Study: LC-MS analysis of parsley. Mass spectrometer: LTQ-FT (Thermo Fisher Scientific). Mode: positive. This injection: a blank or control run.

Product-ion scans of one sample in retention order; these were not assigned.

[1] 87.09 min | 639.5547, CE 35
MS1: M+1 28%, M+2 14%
406.9996 -> 100, 622.5120 -> 97, 621.6167 -> 88, 389.3368 -> 79, 390.4539 -> 46, 611.5462 -> 40, 371.3515 -> 36, 369.2975 -> 26,
612.6766 -> 23, 623.4249 -> 20, 408.1772 -> 19, 387.2709 -> 16, 357.3390 -> 12, 405.0295 -> 11

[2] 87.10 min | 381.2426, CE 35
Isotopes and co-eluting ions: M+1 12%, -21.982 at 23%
363.3016 -> 100, 335.2872 -> 3

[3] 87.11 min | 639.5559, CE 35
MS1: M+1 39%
621.5886 -> 100, 620.9788 -> 82, 389.3463 -> 68, 407.0439 -> 42, 387.4395 -> 28, 611.7550 -> 25, 371.4510 -> 22, 388.7075 -> 20,
622.5561 -> 14, 593.3292 -> 12, 369.4102 -> 11, 313.1120 -> 10, 610.5223 -> 8, 525.4555 -> 7

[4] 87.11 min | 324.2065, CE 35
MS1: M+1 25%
268.1648 -> 100

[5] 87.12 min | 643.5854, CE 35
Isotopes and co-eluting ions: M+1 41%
625.2697 -> 100, 626.2797 -> 32, 602.0897 -> 31, 434.1406 -> 19, 311.0536 -> 18, 633.9669 -> 17, 359.0569 -> 16, 475.5811 -> 16,
309.2773 -> 15, 572.2009 -> 15, 599.3429 -> 14, 584.7709 -> 13, 389.2861 -> 13, 600.6823 -> 13

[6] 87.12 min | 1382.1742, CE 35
1338.2269 -> 100, 1130.4391 -> 41, 1126.9902 -> 34, 1049.0438 -> 25, 975.5801 -> 22, 1357.8838 -> 20, 1099.0499 -> 16, 789.3856 -> 12,
840.7537 -> 9, 751.6676 -> 6

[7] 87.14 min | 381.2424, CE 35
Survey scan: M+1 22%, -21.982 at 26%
363.2972 -> 100, 362.4278 -> 10

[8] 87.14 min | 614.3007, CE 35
595.7101 -> 100, 596.6769 -> 47, 597.4469 -> 45, 567.8426 -> 34, 489.1516 -> 19, 494.6016 -> 17, 568.5692 -> 16, 277.2818 -> 16,
547.7899 -> 16, 537.3455 -> 14, 411.4187 -> 14, 337.2430 -> 13, 402.4866 -> 13, 555.3734 -> 13

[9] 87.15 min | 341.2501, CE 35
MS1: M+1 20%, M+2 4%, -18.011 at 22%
323.2584 -> 100, 324.3152 -> 77, 121.1020 -> 7, 135.0549 -> 6, 248.2773 -> 4, 305.3146 -> 3, 173.0282 -> 3

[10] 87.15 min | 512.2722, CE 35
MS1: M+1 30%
494.4584 -> 100, 493.7630 -> 84, 476.3747 -> 30, 420.0424 -> 26, 368.8223 -> 26, 477.3297 -> 21, 384.8590 -> 21, 412.1525 -> 20,
503.5208 -> 18, 431.4690 -> 15, 454.6594 -> 14, 265.1855 -> 14, 471.3012 -> 13, 367.3166 -> 13

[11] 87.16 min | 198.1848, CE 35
82.9611 -> 100, 97.0469 -> 98, 81.0071 -> 54, 69.0266 -> 52, 94.9755 -> 49, 107.0675 -> 46, 121.0869 -> 44, 100.0140 -> 42,
92.9751 -> 41, 111.0458 -> 35, 128.0805 -> 32, 114.1012 -> 32, 180.1498 -> 30, 79.0169 -> 24

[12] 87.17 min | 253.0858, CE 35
151.0390 -> 100, 235.2324 -> 45, 225.1404 -> 32, 237.8419 -> 14, 195.0850 -> 12, 212.1508 -> 11, 193.1494 -> 11, 129.1030 -> 11,
217.1583 -> 9, 211.1914 -> 8, 197.1539 -> 6, 207.1952 -> 6, 108.9802 -> 4, 224.1691 -> 4

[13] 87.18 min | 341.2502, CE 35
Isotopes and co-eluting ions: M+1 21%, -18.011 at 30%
323.2783 -> 100, 324.3193 -> 72, 247.2412 -> 8, 121.1230 -> 5, 135.1583 -> 5, 248.2099 -> 4, 305.3383 -> 4, 173.1189 -> 3

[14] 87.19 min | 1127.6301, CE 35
1108.9888 -> 100, 1025.5897 -> 86, 849.1807 -> 80, 539.2784 -> 78, 931.6707 -> 77, 949.9038 -> 75, 996.0154 -> 68, 1112.1143 -> 58,
819.7734 -> 40, 580.0259 -> 35, 1047.9622 -> 30, 1080.3037 -> 24, 1083.0818 -> 24, 620.5844 -> 24

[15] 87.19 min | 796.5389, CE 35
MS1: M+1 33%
779.5136 -> 100, 778.2849 -> 32, 309.1356 -> 11, 321.2739 -> 10, 515.4928 -> 8, 625.3008 -> 8, 621.6642 -> 7, 681.7221 -> 7,
232.7412 -> 7, 257.2176 -> 7, 277.2886 -> 6, 685.1894 -> 6, 751.2501 -> 6, 507.5866 -> 6

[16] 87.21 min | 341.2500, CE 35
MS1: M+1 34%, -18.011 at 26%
323.2934 -> 100, 247.2661 -> 9, 135.0579 -> 5, 121.0466 -> 4, 299.2462 -> 4, 305.2976 -> 3, 245.2981 -> 3

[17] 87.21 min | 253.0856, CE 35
150.9988 -> 100, 235.2807 -> 62, 225.2825 -> 31, 211.0918 -> 20, 238.1213 -> 20, 217.2506 -> 17, 129.0627 -> 12, 197.1485 -> 11,
211.9432 -> 9, 95.1060 -> 9, 169.1586 -> 8, 105.0691 -> 8, 240.8377 -> 7, 135.1637 -> 7

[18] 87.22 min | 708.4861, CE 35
691.4974 -> 100, 690.8594 -> 32, 661.7310 -> 10, 689.9294 -> 9, 309.3187 -> 8, 277.2281 -> 7, 634.4805 -> 4, 627.3607 -> 4,
381.4678 -> 4, 262.7879 -> 3, 663.6647 -> 3, 423.1603 -> 3, 699.0214 -> 3, 435.3898 -> 3

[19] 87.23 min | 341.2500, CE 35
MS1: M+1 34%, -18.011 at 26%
323.2799 -> 100, 324.2920 -> 81, 247.2706 -> 7, 172.9004 -> 5, 121.0484 -> 5, 135.1528 -> 5, 248.2705 -> 4, 305.2218 -> 3,
306.2379 -> 3

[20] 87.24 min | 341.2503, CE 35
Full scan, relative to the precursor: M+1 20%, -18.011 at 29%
323.2900 -> 100, 135.0688 -> 6, 299.3004 -> 4, 305.3797 -> 4, 121.0760 -> 4

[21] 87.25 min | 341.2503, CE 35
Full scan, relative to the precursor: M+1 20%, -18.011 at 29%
325.3270 -> 100, 315.3820 -> 6, 307.3043 -> 6, 109.1035 -> 3

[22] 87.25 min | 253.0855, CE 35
151.0440 -> 100, 235.2202 -> 77, 238.0662 -> 21, 211.1453 -> 19, 225.0995 -> 19, 195.0118 -> 17, 212.0391 -> 17, 128.8997 -> 14,
197.1503 -> 12, 217.1960 -> 9, 207.1410 -> 8, 152.1236 -> 7, 182.9947 -> 7, 98.9108 -> 6

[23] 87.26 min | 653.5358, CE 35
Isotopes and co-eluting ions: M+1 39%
635.5911 -> 100, 636.6385 -> 71, 443.4620 -> 6, 389.4698 -> 5, 403.3008 -> 4, 247.2332 -> 4, 265.1839 -> 3, 406.7946 -> 3

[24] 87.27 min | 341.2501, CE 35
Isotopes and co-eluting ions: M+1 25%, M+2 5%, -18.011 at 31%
323.2611 -> 100, 247.2912 -> 9, 121.0393 -> 5, 134.9998 -> 4, 305.3030 -> 4, 299.3116 -> 4

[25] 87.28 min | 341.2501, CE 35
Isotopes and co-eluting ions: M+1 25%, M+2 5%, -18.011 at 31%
325.2814 -> 100, 324.2698 -> 48, 307.3539 -> 6, 247.2781 -> 4

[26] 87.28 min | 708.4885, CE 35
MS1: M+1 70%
691.3289 -> 100, 689.8555 -> 16, 277.1748 -> 11, 579.3542 -> 7, 603.4816 -> 6, 614.9697 -> 5, 396.9942 -> 5, 619.5821 -> 4,
698.5632 -> 4, 647.3896 -> 4, 663.4567 -> 4, 653.9667 -> 3, 353.2325 -> 3, 585.0692 -> 3

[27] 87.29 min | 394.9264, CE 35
377.2780 -> 100, 348.2711 -> 97, 376.3235 -> 32, 349.4116 -> 21, 341.3565 -> 10, 304.2471 -> 10, 303.3074 -> 8, 375.4137 -> 8,
319.2960 -> 8, 358.4312 -> 7, 335.1644 -> 7, 302.3018 -> 6, 301.2122 -> 6, 307.2405 -> 6

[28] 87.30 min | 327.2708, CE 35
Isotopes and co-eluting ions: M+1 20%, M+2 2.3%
311.2719 -> 100, 251.1682 -> 7, 309.7418 -> 7, 252.8750 -> 7, 269.3069 -> 5, 141.1209 -> 5, 229.1815 -> 4, 293.1017 -> 4,
297.2497 -> 4, 312.3796 -> 4, 214.0958 -> 3

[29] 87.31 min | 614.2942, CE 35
596.4249 -> 100, 595.4140 -> 56, 567.8154 -> 40, 527.5880 -> 21, 577.3048 -> 19, 581.7459 -> 18, 591.6296 -> 14, 551.3390 -> 14,
568.9536 -> 12, 427.9760 -> 11, 511.4434 -> 11, 345.1481 -> 11, 578.6541 -> 10, 500.3900 -> 10

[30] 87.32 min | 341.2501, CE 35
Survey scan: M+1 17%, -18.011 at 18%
325.3146 -> 100, 307.2761 -> 10, 109.1364 -> 4, 249.2178 -> 4, 135.0417 -> 3, 123.1016 -> 3

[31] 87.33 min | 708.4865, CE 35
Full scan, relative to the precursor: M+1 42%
691.3735 -> 100, 690.0279 -> 17, 277.2614 -> 10, 662.1588 -> 8, 647.2877 -> 6, 603.4941 -> 6, 321.2139 -> 6, 672.9644 -> 5,
620.7858 -> 4, 667.5131 -> 4, 579.2878 -> 4, 649.6064 -> 3

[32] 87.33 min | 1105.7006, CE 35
679.7803 -> 100, 795.7950 -> 91, 796.9853 -> 86, 757.4691 -> 85, 1087.0795 -> 72, 1048.0096 -> 71, 1020.0399 -> 64, 563.8002 -> 60,
819.3448 -> 47, 972.9492 -> 46, 505.4050 -> 44, 894.0433 -> 39, 934.5856 -> 38, 856.7761 -> 38

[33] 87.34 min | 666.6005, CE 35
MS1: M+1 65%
648.3814 -> 100, 649.4245 -> 48, 495.1117 -> 28, 608.2145 -> 23, 622.6211 -> 22, 415.0302 -> 22, 419.2957 -> 19, 462.2200 -> 19,
621.2953 -> 17, 406.4599 -> 15, 657.4783 -> 15, 496.5577 -> 13, 629.4733 -> 12, 620.6584 -> 10

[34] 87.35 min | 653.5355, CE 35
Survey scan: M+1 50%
635.6458 -> 100, 634.8829 -> 12, 599.7642 -> 4, 443.3138 -> 4, 593.4862 -> 3, 401.2025 -> 3

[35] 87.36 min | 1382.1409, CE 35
1382.1453 -> 100, 1363.7445 -> 22, 1213.8965 -> 13, 1091.7913 -> 12, 1071.9119 -> 9, 840.0410 -> 8, 1379.5049 -> 7, 1254.5459 -> 7,
1124.9503 -> 7, 1207.8397 -> 6, 924.0197 -> 6, 1052.9596 -> 6, 1014.8568 -> 5, 1048.0266 -> 5

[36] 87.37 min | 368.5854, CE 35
350.2972 -> 100, 351.4207 -> 48, 326.9479 -> 24, 340.3356 -> 15, 332.2693 -> 5, 333.3269 -> 5, 325.3086 -> 4, 309.3008 -> 4,
116.0048 -> 4, 259.0020 -> 4, 307.7256 -> 4, 251.2697 -> 4, 239.2652 -> 4, 267.1913 -> 4

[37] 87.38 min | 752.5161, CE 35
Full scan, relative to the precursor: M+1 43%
735.3832 -> 100, 277.3312 -> 9, 716.5643 -> 5, 265.1429 -> 4, 309.1888 -> 4, 733.6688 -> 4, 397.2187 -> 3, 353.2451 -> 3,
321.3143 -> 3, 319.0824 -> 3, 726.0986 -> 3, 662.6069 -> 3, 441.3775 -> 3

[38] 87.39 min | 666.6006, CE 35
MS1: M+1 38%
648.5154 -> 100, 649.4841 -> 47, 621.3857 -> 29, 620.3073 -> 21, 610.7206 -> 15, 604.8869 -> 13, 509.6857 -> 12, 371.0539 -> 12,
622.4980 -> 12, 565.4261 -> 11, 636.6586 -> 11, 637.7303 -> 11, 309.2681 -> 10, 225.0315 -> 10

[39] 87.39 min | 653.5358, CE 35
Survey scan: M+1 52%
635.6678 -> 100, 634.8608 -> 24, 389.3572 -> 6, 401.4256 -> 5, 636.4273 -> 4, 387.2612 -> 4, 638.3012 -> 3, 599.7686 -> 3,
265.2012 -> 3, 612.0070 -> 3, 406.7023 -> 3

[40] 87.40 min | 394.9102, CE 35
377.3531 -> 100, 348.3340 -> 78, 376.2977 -> 53, 349.2773 -> 19, 302.2015 -> 17, 358.7103 -> 11, 367.1823 -> 10, 385.8120 -> 10,
301.3088 -> 8, 336.2461 -> 8, 341.3530 -> 6, 307.3139 -> 6, 237.2548 -> 6, 334.2194 -> 5

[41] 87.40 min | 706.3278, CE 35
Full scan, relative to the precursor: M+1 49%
689.0615 -> 100, 430.9993 -> 47, 687.4830 -> 27, 517.2230 -> 23, 602.9892 -> 20, 326.7388 -> 19, 412.2298 -> 15, 516.5939 -> 13,
499.1202 -> 12, 412.9340 -> 11, 605.8904 -> 11, 498.3744 -> 10, 345.0001 -> 8, 497.2975 -> 7

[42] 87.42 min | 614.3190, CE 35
595.4929 -> 100, 596.3067 -> 95, 567.6081 -> 44, 597.4750 -> 40, 541.6624 -> 35, 571.7573 -> 30, 581.9335 -> 28, 555.2054 -> 28,
474.3417 -> 27, 524.7455 -> 25, 510.6672 -> 23, 586.5591 -> 23, 570.5375 -> 22, 307.8951 -> 19

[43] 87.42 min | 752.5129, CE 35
735.3820 -> 100, 734.2922 -> 21, 277.1131 -> 15, 321.1691 -> 10, 647.5313 -> 7, 469.5519 -> 5, 309.1201 -> 5, 692.8321 -> 5,
708.7999 -> 4, 617.5527 -> 4, 541.0223 -> 4, 572.6974 -> 4, 508.4515 -> 4, 567.5289 -> 3

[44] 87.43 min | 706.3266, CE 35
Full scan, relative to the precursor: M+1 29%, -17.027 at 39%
689.1803 -> 100, 431.0589 -> 67, 326.7061 -> 46, 412.6970 -> 46, 345.0863 -> 32, 603.1197 -> 30, 687.5600 -> 28, 517.0847 -> 26,
688.4316 -> 20, 498.4261 -> 20, 258.9001 -> 19, 673.5978 -> 11, 589.9965 -> 9, 412.0225 -> 9

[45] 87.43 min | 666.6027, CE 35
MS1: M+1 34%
648.3602 -> 100, 658.3404 -> 32, 649.8829 -> 23, 621.0266 -> 17, 605.9603 -> 14, 611.7421 -> 13, 622.9146 -> 12, 547.5438 -> 12,
634.9576 -> 12, 494.3023 -> 12, 649.1828 -> 12, 606.9129 -> 11, 495.4645 -> 11, 347.6643 -> 11

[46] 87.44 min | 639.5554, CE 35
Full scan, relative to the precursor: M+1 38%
622.5424 -> 100, 389.3381 -> 96, 621.5739 -> 85, 406.8694 -> 36, 390.1921 -> 35, 387.0602 -> 28, 611.5344 -> 28, 371.3708 -> 24,
623.5157 -> 18, 372.2947 -> 17, 596.7357 -> 12, 388.1718 -> 11, 408.0383 -> 11, 612.7722 -> 11

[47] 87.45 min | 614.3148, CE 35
596.5778 -> 100, 595.6205 -> 80, 567.9417 -> 41, 568.9510 -> 36, 554.8587 -> 31, 572.1343 -> 28, 597.4008 -> 25, 591.0580 -> 23,
303.2538 -> 21, 409.4839 -> 18, 305.0350 -> 18, 577.2164 -> 18, 531.4661 -> 17, 307.2608 -> 16

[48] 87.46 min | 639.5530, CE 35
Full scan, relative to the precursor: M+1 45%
621.6946 -> 100, 389.4371 -> 87, 621.0306 -> 79, 406.9543 -> 68, 371.2122 -> 38, 387.1473 -> 34, 611.6042 -> 25, 369.3425 -> 20,
622.4396 -> 17, 388.7969 -> 9, 313.0972 -> 8, 593.3749 -> 8, 373.3187 -> 8, 444.4070 -> 8

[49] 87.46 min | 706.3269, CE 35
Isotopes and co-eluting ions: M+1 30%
688.7383 -> 100, 431.1673 -> 96, 689.4263 -> 89, 517.0819 -> 75, 687.6581 -> 61, 412.7526 -> 47, 326.9288 -> 42, 670.4789 -> 35,
603.2524 -> 34, 498.3902 -> 31, 497.4876 -> 29, 660.7774 -> 23, 345.0961 -> 21, 656.6285 -> 18

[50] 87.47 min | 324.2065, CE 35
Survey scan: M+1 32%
268.1668 -> 100, 212.0005 -> 3

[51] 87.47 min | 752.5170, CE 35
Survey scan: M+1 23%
735.4289 -> 100, 734.7551 -> 41, 277.2795 -> 17, 382.7997 -> 9, 733.8503 -> 8, 308.9135 -> 8, 471.1330 -> 7, 495.2432 -> 7,
729.8635 -> 6, 321.2334 -> 5, 662.8047 -> 5, 255.2213 -> 5, 706.5554 -> 4, 514.2694 -> 4

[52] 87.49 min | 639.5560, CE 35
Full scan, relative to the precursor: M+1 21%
621.4826 -> 100, 389.3224 -> 50, 406.8171 -> 48, 387.3206 -> 22, 622.5638 -> 21, 620.5129 -> 17, 611.6055 -> 16, 371.3655 -> 12,
388.1871 -> 10, 369.4418 -> 9, 594.8831 -> 8, 313.2094 -> 6, 616.1477 -> 6, 583.9844 -> 6

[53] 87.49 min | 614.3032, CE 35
596.3139 -> 100, 595.4263 -> 41, 597.3342 -> 22, 569.9261 -> 16, 565.3227 -> 16, 568.0287 -> 15, 472.1238 -> 14, 594.0823 -> 13,
553.6322 -> 13, 578.8371 -> 12, 582.9760 -> 12, 563.6959 -> 12, 509.7239 -> 11, 416.8663 -> 11

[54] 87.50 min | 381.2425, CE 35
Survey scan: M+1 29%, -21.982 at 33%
363.2751 -> 100, 362.2622 -> 8

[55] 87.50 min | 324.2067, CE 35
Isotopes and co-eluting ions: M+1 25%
268.1735 -> 100

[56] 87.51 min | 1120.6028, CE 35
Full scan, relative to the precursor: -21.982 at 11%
890.2084 -> 100, 635.2634 -> 62, 628.7302 -> 45, 990.2766 -> 41, 1088.7245 -> 39, 1078.1890 -> 35, 947.7731 -> 35, 1067.1003 -> 34,
949.0365 -> 28, 740.3427 -> 24, 1073.6116 -> 22, 1074.7395 -> 21, 879.4178 -> 20, 837.6615 -> 18

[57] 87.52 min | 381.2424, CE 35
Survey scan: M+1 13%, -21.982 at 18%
363.2676 -> 100, 362.3138 -> 6, 371.7000 -> 3

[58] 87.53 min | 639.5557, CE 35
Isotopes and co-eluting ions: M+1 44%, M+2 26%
621.5903 -> 100, 389.4320 -> 88, 407.1112 -> 56, 620.9081 -> 44, 611.5205 -> 29, 313.0966 -> 24, 387.4697 -> 18, 371.3686 -> 17,
622.3518 -> 16, 406.4817 -> 13, 405.1288 -> 13, 369.2743 -> 12, 579.7553 -> 11, 388.7065 -> 9

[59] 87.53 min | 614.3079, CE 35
595.5153 -> 100, 596.4253 -> 76, 567.5236 -> 34, 597.2889 -> 32, 605.3436 -> 18, 568.4283 -> 16, 571.1089 -> 15, 441.5095 -> 13,
498.3699 -> 12, 581.4532 -> 12, 403.3342 -> 12, 265.2783 -> 12, 221.1274 -> 11, 584.5258 -> 11

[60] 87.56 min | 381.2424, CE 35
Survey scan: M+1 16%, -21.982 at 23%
363.2992 -> 100
